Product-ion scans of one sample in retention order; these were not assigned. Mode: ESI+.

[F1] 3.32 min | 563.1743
strong (>30%): 563.1733
medium (5-30%): 117.0116 285.1663 443.1736 533.1671
weak (<5%): 147.1147 173.0754 263.0302 267.1101 285.1124 285.2971 323.2039 323.2268 383.2657 481.2112 501.1712 503.1818 503.2071 503.2328 503.2448 503.2966 531.3693 546.2808 546.3088

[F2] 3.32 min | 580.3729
strong (>30%): 301.1407 302.1438
weak (<5%): 219.1695

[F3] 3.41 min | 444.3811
strong (>30%): 444.3865
medium (5-30%): 59.0625 311.2951
weak (<5%): 88.1133 185.1163 310.2130 323.2286 324.2290 325.3093 384.2486 384.2786 395.3223 399.2520 409.3660 427.3006 427.3376 427.3736

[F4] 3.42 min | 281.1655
strong (>30%): 149.0225 150.0265 151.0280 281.1658
medium (5-30%): 205.0829 206.0874 207.0927
weak (<5%): 121.0249 122.0316 123.0333

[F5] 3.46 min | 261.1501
strong (>30%): 98.9747 140.0031
medium (5-30%): 99.9816 140.9653 141.0017 141.0353 156.9747 159.0041 159.0361 160.0026 160.0365 201.0298 201.0613 201.0970
weak (<5%): 54.9875 57.0708 59.0651 99.9745 141.0113 219.9595

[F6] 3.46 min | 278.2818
strong (>30%): 149.0226 158.0118
medium (5-30%): 98.9747 205.0854 218.0700 261.2466
weak (<5%): 121.0269 157.0136 218.0364 243.1233 260.1701 261.1620

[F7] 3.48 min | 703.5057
strong (>30%): 301.1399 703.5054
medium (5-30%): 425.3250 695.0000
weak (<5%): 133.0847 155.0066 177.1084 178.0899 184.0707 221.1375 265.2457 301.1649 303.1470 313.1538 313.3616 413.2653 420.2578 420.2695 605.5307 605.5635 643.1933 643.3150 643.3580 661.3351 662.3137 685.1677

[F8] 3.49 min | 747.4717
strong (>30%): 618.3151 674.3764 747.4811
medium (5-30%): 177.0922 276.0957 400.1473 438.2052 506.1873 544.2457 562.2543 730.4369
weak (<5%): 163.1117 178.0905 219.1728 294.1035 382.1381 413.2910 456.2306 488.1787 488.1969 600.2901 600.3118 600.3353 632.5911

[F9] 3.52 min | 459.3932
strong (>30%): 301.1407 459.3973
medium (5-30%): 59.0632
weak (<5%): 69.0471 69.0537 88.1165 230.2498 360.2953 375.2034 380.8963 399.0157 399.2597 399.3040 401.3437 410.3313 417.2534 442.2824 442.3171 442.4011

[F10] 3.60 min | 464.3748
strong (>30%): 74.0973 464.3783
medium (5-30%): 165.0885 429.0901
weak (<5%): 125.0035 149.0254 171.1386 184.0629 207.0328 223.0668 292.3037 310.3047 341.0153 343.0084 415.0363 417.3253 423.3215 429.1136 429.3593 429.3785 446.2981 447.1010 447.1292 447.3516 447.3836

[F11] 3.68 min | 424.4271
strong (>30%): 424.4225
medium (5-30%): 70.0675 239.1443 323.2221 336.3318 338.3473 381.3817 407.3564
weak (<5%): 89.0621 123.1140 177.1072 336.3068 367.3633 381.4051 407.3191 407.3422

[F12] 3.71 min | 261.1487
strong (>30%): 98.9758 139.9969
medium (5-30%): 99.9782 141.0013 159.0275 159.9924 160.0362 160.0416 180.9762 201.0577 242.9546 261.1520
weak (<5%): 141.0083

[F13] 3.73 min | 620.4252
strong (>30%): 620.4337
medium (5-30%): 155.1034 184.0724 229.1444 230.2460 334.1533 392.2913 479.4192 555.2853 602.4119
weak (<5%): 109.1082 286.3056 309.1140 392.3133 479.4029 525.2104 525.2239 537.2513 618.4120

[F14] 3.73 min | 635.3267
strong (>30%): 635.3248
medium (5-30%): 467.1452 523.2021 579.2641
weak (<5%): 147.0797 163.1112 193.0403 219.1728 223.0467 241.2018 271.1950 271.2094 279.1160 297.1326 305.0323 335.1792 361.0996 411.0696 417.1442 417.1716 523.2445 618.4468

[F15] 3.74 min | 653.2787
strong (>30%): 636.3298 653.2822
medium (5-30%): 541.1584 580.2719 597.2187
weak (<5%): 329.1015 353.0032 409.0681 523.2136 524.1888 524.2109 579.2715 635.3214

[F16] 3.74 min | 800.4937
strong (>30%): 800.4952
medium (5-30%): 59.0620 391.2841 392.2842 393.2895
weak (<5%): 114.1368 149.0184 149.0286 150.0261 167.0240 167.0344 168.0335 169.0375 184.0824 261.1364 279.1548 279.1659 280.1501 391.3107 392.3258 410.3016 685.6016 685.6385 726.7192

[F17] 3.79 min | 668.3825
strong (>30%): 651.3529
medium (5-30%): 595.2922 668.3834
weak (<5%): 353.1873

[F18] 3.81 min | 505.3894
strong (>30%): 496.8749 505.3881
medium (5-30%): 133.0869 177.1108 362.2211
weak (<5%): 59.0630 89.0604 115.0878 133.0668 149.0249 155.0997 175.0909 187.1462 199.1248 221.1377 243.1516 265.1681 337.2142 338.2172 341.3361 385.3684 391.2929 392.2842 423.2938 423.3265 444.9110 447.3685 459.2768 460.9778 470.3493 470.3821 476.3175 488.2885 488.3618 497.3734 503.3040

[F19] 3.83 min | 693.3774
strong (>30%): 302.1449 413.2652 414.2688 415.2719 578.5204
medium (5-30%): 59.0620 301.1404 303.1462
weak (<5%): 347.2504 633.2950 633.3481 635.3312 691.2658

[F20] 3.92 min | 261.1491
strong (>30%): 98.9766 141.0066 158.9969 160.0369 201.0940
medium (5-30%): 99.9772 140.0008 141.0381 149.0161 159.0232 159.0338 160.0014 160.0724 178.0644 198.9773 201.0516 201.0645 244.1561
weak (<5%): 59.0624 99.9882 200.0229 200.0629 201.0023 201.1128 220.0603 226.1815

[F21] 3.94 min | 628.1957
strong (>30%): 355.0693 371.1016 628.1941
medium (5-30%): 223.0625 266.9983 281.0519 297.0835 341.0176 429.0889 445.1191 593.1565 611.1657
weak (<5%): 207.0314 241.0740 389.1122

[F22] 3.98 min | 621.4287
strong (>30%): 621.4270
medium (5-30%): 59.0629 184.0729
weak (<5%): 230.1454 230.2477 231.2523 286.3048 413.2666 453.1181 491.3691 501.3267 526.2087 526.2314 538.2568 556.2774 561.0860 561.2662 586.3143 603.5003 604.3330 619.4586

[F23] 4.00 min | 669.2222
strong (>30%): 669.2228
medium (5-30%): 59.0628 219.1737 279.0897
weak (<5%): 413.2643 429.2523 486.9477 546.8434 548.8768 564.9507 565.0145 571.3697 571.4692 596.3622 596.3943 606.8638 606.9929 607.3116 608.9283 609.1564 609.2083 609.3431 610.5018 624.9154 625.1589 639.3295 651.4980 652.3856

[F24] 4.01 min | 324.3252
strong (>30%): 149.0228 279.1581 324.3266
medium (5-30%): 205.0854
weak (<5%): 86.0977 121.0271 263.9901 279.0896 289.2146 307.2597

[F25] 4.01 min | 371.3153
strong (>30%): 59.0626 101.0610 111.0416 129.0540 241.1761 268.9789 312.3171 312.3279 354.3507
medium (5-30%): 71.0866 73.0433 83.0520 88.1108 144.9238 147.0651 166.9489 199.1145 259.1974
weak (<5%): 55.0599 354.3615

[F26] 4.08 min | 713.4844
strong (>30%): 713.4850
medium (5-30%): 219.1715 472.2091 528.2730 571.4112 584.3303 651.3428 653.1735
weak (<5%): 59.0632 88.1151 163.1102 164.9146 219.1909 322.2924 323.1539 323.2255 323.3207 413.2695 431.1917 435.3404 435.3634 584.3472 591.1858 653.2826 678.4769 695.4266 696.3165 696.4394 696.4692 696.5009

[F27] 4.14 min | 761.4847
strong (>30%): 219.1737 761.4849
medium (5-30%): 744.4583
weak (<5%): 179.1054 632.3297 688.3967

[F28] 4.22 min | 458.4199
strong (>30%): 88.1128 458.4180
medium (5-30%): 315.1818 363.3201 398.2913 398.3348 416.3568 423.3136 441.3892
weak (<5%): 59.0650 88.0781 102.1314 121.0620 291.2227 339.3324 369.1083 376.3304 395.3518 398.3119 441.3006 441.3269 441.3506

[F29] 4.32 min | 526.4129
strong (>30%): 177.0883 526.4124
medium (5-30%): 133.0642 327.1832 413.2659 509.4148
weak (<5%): 88.1119 102.1246 133.0761 142.0262 277.2054 327.1696 341.3048 365.1487 406.2282 413.2838 459.3716 466.2002 482.2343 491.4570

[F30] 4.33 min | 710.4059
strong (>30%): 665.3322 710.4130
medium (5-30%): 119.0827 119.0908 237.1609 307.1159 411.1747 441.1991 531.2852 545.2620 665.3571 693.5109
weak (<5%): 133.0663 135.0640 149.0276 164.9289 199.1084 235.1489 237.1752 279.1145 307.1322 365.2199 365.2377 397.1931 397.2106 411.1886 413.2320 413.2664 531.2655 537.0178 537.3286 567.4495 599.0272 599.0643 665.3816 674.3141

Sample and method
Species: Mus musculus
This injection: strain: C57BL/6; material: sciatic nerve; treatment: high-fat diet plus streptozotocin; time: 16 weeks of age
Dataset: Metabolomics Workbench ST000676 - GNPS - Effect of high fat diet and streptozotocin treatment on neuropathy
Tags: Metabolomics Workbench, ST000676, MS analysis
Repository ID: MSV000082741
